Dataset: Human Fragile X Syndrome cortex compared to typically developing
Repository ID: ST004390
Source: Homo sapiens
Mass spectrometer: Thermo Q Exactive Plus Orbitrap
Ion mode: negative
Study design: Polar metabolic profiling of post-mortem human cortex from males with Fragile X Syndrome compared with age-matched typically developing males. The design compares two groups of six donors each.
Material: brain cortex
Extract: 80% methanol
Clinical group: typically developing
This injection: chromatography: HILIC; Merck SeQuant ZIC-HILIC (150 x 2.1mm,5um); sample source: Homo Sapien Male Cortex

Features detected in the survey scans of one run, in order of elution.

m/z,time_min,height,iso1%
107.035,0.06,3.3e5,-
216.853,0.06,6.9e4,-
88.039,0.13,2.5e5,-
90.008,0.23,1.4e5,-
121.028,0.38,2.6e5,-
88.039,0.40,2.8e5,-
94.992,0.43,3.5e4,-
145.051,0.47,6.8e4,-
118.040,0.47,4.4e4,-
148.051,0.47,4.3e4,-
157.051,0.47,4.3e4,-
107.035,0.50,1.9e5,-
130.040,0.50,5.0e4,-
121.051,0.50,4.8e4,-
150.066,0.50,4.1e4,-
186.078,0.50,3.0e4,-
107.035,0.72,1.7e5,-
128.034,0.74,2.4e5,-
133.051,0.77,6.6e4,-
100.039,0.77,3.5e4,-
177.077,0.77,3.5e4,-
187.062,0.77,3.4e4,-
109.039,0.79,2.5e5,-
143.107,0.79,2.5e5,-
132.056,0.79,2.2e5,-
90.008,0.79,1.7e5,-
145.051,0.79,1.5e5,-
91.029,0.79,1.3e5,-
82.028,0.79,1.2e5,-
105.045,0.79,8.5e4,-
130.040,0.79,7.8e4,-
92.024,0.79,7.6e4,-
157.051,0.79,7.3e4,-
150.066,0.79,7.0e4,-
82.040,0.79,6.9e4,-
118.040,0.79,6.8e4,-
136.051,0.79,6.6e4,-
131.035,0.79,5.8e4,-
122.035,0.79,5.4e4,-
186.078,0.79,5.3e4,-
